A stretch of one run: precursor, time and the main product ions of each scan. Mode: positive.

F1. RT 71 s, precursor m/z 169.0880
77.038 / 0.094; 81.945 / 0.092; 84.960 / 1.000; 85.965 / 0.151; 86.957 / 0.160; 88.910 / 0.085; 90.905 / 0.071; 104.075 / 0.097; 109.037 / 0.099; 116.965 / 0.050; 122.086 / 0.061; 136.957 / 0.090; 139.041 / 0.109; 142.978 / 0.109

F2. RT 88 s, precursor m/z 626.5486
290.926 / 0.031; 413.965 / 0.041; 414.978 / 0.032; 477.002 / 0.031; 479.989 / 0.034; 541.005 / 0.134; 559.021 / 0.035; 560.016 / 0.033; 623.032 / 1.000; 624.037 / 0.245; 625.044 / 0.044

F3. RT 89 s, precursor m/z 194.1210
82.934 / 0.064; 96.061 / 0.092; 107.048 / 0.546; 108.055 / 0.135; 116.937 / 0.058; 135.045 / 1.000; 136.050 / 0.140; 137.046 / 0.058; 141.971 / 0.093; 148.977 / 0.070; 159.973 / 0.074; 168.926 / 0.074; 170.022 / 0.080; 184.070 / 0.058

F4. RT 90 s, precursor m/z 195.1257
86.955 / 0.075; 95.087 / 0.081; 98.059 / 0.197; 107.050 / 1.000; 109.931 / 0.088; 126.054 / 0.090; 132.912 / 0.103; 135.045 / 0.780; 136.045 / 0.235; 147.960 / 0.124; 153.067 / 0.132; 154.074 / 0.083; 178.933 / 0.085; 180.908 / 0.079

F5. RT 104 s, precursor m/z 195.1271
107.051 / 0.351; 108.051 / 0.091; 113.964 / 0.130; 118.945 / 0.109; 123.058 / 0.086; 135.044 / 1.000; 136.048 / 0.225; 140.964 / 0.099; 152.058 / 0.131; 160.109 / 0.080; 166.945 / 0.112; 167.113 / 0.080; 185.058 / 0.103; 186.077 / 0.093

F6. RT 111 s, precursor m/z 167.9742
84.960 / 1.000; 85.963 / 0.048; 94.051 / 0.051; 94.075 / 0.059; 102.970 / 0.105; 103.057 / 0.163; 105.072 / 0.075; 115.040 / 0.088; 120.087 / 0.084; 120.981 / 0.103; 125.988 / 0.068; 131.958 / 0.073; 140.982 / 0.070; 150.975 / 0.075

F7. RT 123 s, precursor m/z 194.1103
79.053 / 0.100; 96.935 / 0.087; 107.050 / 1.000; 125.072 / 0.096; 125.962 / 0.104; 127.085 / 0.091; 127.953 / 0.089; 135.045 / 0.918; 136.046 / 0.171; 142.962 / 0.087; 152.983 / 0.083; 159.949 / 0.081; 164.988 / 0.091; 182.955 / 0.116

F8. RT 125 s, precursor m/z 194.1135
83.942 / 0.093; 94.029 / 0.102; 98.973 / 0.078; 106.073 / 0.082; 107.048 / 0.707; 108.050 / 0.091; 119.948 / 0.085; 126.060 / 0.098; 133.063 / 0.076; 135.044 / 1.000; 136.048 / 0.320; 168.926 / 0.075; 170.915 / 0.087; 178.923 / 0.073

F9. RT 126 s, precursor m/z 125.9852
78.984 / 0.090; 79.038 / 0.116; 80.062 / 0.102; 84.960 / 1.000; 85.941 / 0.104; 96.995 / 0.118; 97.994 / 0.118; 102.976 / 0.092; 104.948 / 0.121; 108.101 / 0.052; 112.039 / 0.071

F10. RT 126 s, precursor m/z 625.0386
455.988 / 0.032; 477.990 / 0.060; 540.006 / 0.138; 558.015 / 0.044; 622.029 / 1.000; 623.033 / 0.180

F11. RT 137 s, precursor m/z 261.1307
105.074 / 0.081; 115.957 / 0.080; 116.987 / 0.080; 136.922 / 0.080; 144.001 / 0.104; 149.057 / 0.080; 196.925 / 0.088; 198.047 / 0.063; 200.922 / 0.075; 214.073 / 0.065; 223.032 / 0.083; 224.897 / 0.071; 252.952 / 0.094; 261.133 / 1.000

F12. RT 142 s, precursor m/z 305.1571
81.070 / 0.068; 84.958 / 0.155; 140.063 / 0.058; 192.990 / 0.048; 196.892 / 0.053; 196.951 / 0.063; 200.856 / 0.111; 203.065 / 0.050; 211.065 / 0.093; 245.068 / 0.059; 255.886 / 0.054; 279.078 / 0.075; 283.897 / 0.050; 305.156 / 1.000

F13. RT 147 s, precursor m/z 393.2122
184.954 / 0.073; 189.046 / 0.069; 242.906 / 0.081; 247.050 / 0.107; 248.981 / 0.060; 250.979 / 0.060; 269.957 / 0.060; 275.055 / 0.065; 285.179 / 0.078; 299.681 / 0.084; 347.109 / 0.065; 356.947 / 0.060; 391.181 / 0.062; 393.211 / 1.000

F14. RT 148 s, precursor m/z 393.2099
84.961 / 0.088; 113.039 / 0.071; 118.995 / 0.079; 149.022 / 0.139; 163.029 / 0.065; 196.918 / 0.066; 231.105 / 0.066; 255.052 / 0.062; 276.050 / 0.078; 277.069 / 0.065; 296.939 / 0.109; 299.984 / 0.075; 388.870 / 0.075; 393.209 / 1.000

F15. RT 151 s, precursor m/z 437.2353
86.062 / 0.070; 110.072 / 0.063; 156.085 / 0.067; 211.028 / 0.067; 214.909 / 0.060; 245.899 / 0.082; 278.989 / 0.055; 316.194 / 0.057; 336.963 / 0.065; 352.976 / 0.055; 357.140 / 0.079; 375.100 / 0.057; 435.167 / 0.063; 437.233 / 1.000

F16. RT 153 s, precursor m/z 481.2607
84.081 / 0.079; 115.004 / 0.079; 117.957 / 0.088; 201.012 / 0.084; 220.928 / 0.075; 225.029 / 0.080; 243.006 / 0.113; 261.011 / 0.071; 288.857 / 0.100; 299.887 / 0.084; 350.920 / 0.080; 364.853 / 0.094; 390.834 / 0.079; 481.261 / 1.000

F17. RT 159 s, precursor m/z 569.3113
260.917 / 0.088; 265.073 / 0.132; 274.078 / 0.088; 292.975 / 0.102; 332.846 / 0.127; 334.919 / 0.090; 344.057 / 0.090; 344.899 / 0.092; 404.962 / 0.109; 437.731 / 0.092; 462.858 / 0.088; 487.137 / 0.106; 510.928 / 0.085; 569.311 / 1.000

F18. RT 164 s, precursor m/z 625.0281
477.989 / 0.044; 540.004 / 0.125; 558.015 / 0.043; 622.029 / 1.000; 623.031 / 0.187

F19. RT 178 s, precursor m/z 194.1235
79.056 / 0.069; 98.987 / 0.062; 106.002 / 0.066; 107.049 / 0.442; 108.053 / 0.104; 116.999 / 0.061; 121.978 / 0.058; 135.043 / 1.000; 135.082 / 0.056; 136.048 / 0.219; 147.060 / 0.087; 156.999 / 0.078; 158.099 / 0.061; 158.989 / 0.082

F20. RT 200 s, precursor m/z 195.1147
77.037 / 0.053; 80.946 / 0.057; 84.960 / 0.156; 86.068 / 0.070; 94.077 / 0.056; 107.049 / 0.464; 126.973 / 0.052; 135.045 / 1.000; 136.049 / 0.122; 136.100 / 0.079; 138.959 / 0.054; 152.952 / 0.070; 185.025 / 0.054; 190.861 / 0.065

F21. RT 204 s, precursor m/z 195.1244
79.057 / 0.048; 91.053 / 0.084; 93.036 / 0.051; 107.049 / 1.000; 108.054 / 0.055; 116.994 / 0.049; 117.935 / 0.073; 120.917 / 0.048; 131.974 / 0.049; 135.044 / 0.788; 136.047 / 0.167; 140.955 / 0.063; 154.927 / 0.050; 190.969 / 0.077

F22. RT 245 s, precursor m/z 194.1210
90.906 / 0.036; 107.020 / 0.033; 107.047 / 0.118; 123.967 / 0.036; 135.044 / 1.000; 136.046 / 0.084; 136.929 / 0.043; 139.882 / 0.037; 140.975 / 0.044; 145.979 / 0.036; 164.988 / 0.031; 185.933 / 0.033; 194.118 / 0.133

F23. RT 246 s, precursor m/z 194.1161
92.051 / 0.090; 105.048 / 0.133; 105.069 / 0.073; 107.049 / 0.910; 131.925 / 0.072; 135.023 / 0.096; 135.045 / 1.000; 136.051 / 0.063; 137.961 / 0.073; 140.954 / 0.084; 144.047 / 0.067; 169.005 / 0.070; 172.977 / 0.084; 177.913 / 0.067

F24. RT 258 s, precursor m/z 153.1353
85.039 / 0.112; 96.083 / 0.150; 100.997 / 0.084; 125.105 / 0.079; 144.047 / 0.069; 153.138 / 1.000

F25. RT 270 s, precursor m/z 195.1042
84.961 / 0.049; 91.054 / 0.052; 102.969 / 0.047; 105.070 / 0.047; 107.050 / 0.417; 108.053 / 0.104; 112.048 / 0.041; 113.983 / 0.052; 132.924 / 0.053; 133.973 / 0.058; 135.046 / 1.000; 136.049 / 0.124; 138.104 / 0.052; 149.943 / 0.061

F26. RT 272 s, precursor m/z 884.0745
161.020 / 0.093; 263.056 / 1.000; 264.056 / 0.107; 265.047 / 0.111; 372.861 / 0.107; 382.861 / 0.087; 412.873 / 0.083; 422.996 / 0.087; 487.565 / 0.095; 488.764 / 0.087; 584.911 / 0.107; 714.631 / 0.093; 721.657 / 0.103; 769.621 / 0.111

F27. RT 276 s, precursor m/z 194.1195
89.039 / 0.063; 106.076 / 0.060; 107.050 / 0.460; 111.951 / 0.063; 120.045 / 0.071; 125.073 / 0.054; 133.929 / 0.068; 135.044 / 1.000; 135.090 / 0.063; 136.048 / 0.142; 137.036 / 0.063; 137.964 / 0.061; 150.051 / 0.085; 194.123 / 0.121

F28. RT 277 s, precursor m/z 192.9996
84.959 / 0.073; 90.903 / 0.075; 101.952 / 0.075; 107.049 / 0.791; 108.050 / 0.108; 113.939 / 0.065; 116.006 / 0.123; 135.045 / 1.000; 136.043 / 0.114; 160.913 / 0.093; 165.027 / 0.086; 168.934 / 0.114; 178.977 / 0.060; 182.097 / 0.037

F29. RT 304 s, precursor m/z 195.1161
80.058 / 0.072; 82.932 / 0.072; 84.930 / 0.058; 91.056 / 0.063; 105.041 / 0.056; 106.069 / 0.068; 107.050 / 0.448; 109.055 / 0.098; 135.044 / 1.000; 136.045 / 0.072; 149.107 / 0.105; 174.974 / 0.106

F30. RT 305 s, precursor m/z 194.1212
107.050 / 0.552; 129.946 / 0.068; 134.100 / 0.051; 134.876 / 0.099; 135.043 / 1.000; 150.939 / 0.077; 152.950 / 0.103; 168.922 / 0.090

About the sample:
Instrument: maXis
Study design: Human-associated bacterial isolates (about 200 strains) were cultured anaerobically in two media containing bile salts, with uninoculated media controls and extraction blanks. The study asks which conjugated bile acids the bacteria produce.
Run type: blank
Method: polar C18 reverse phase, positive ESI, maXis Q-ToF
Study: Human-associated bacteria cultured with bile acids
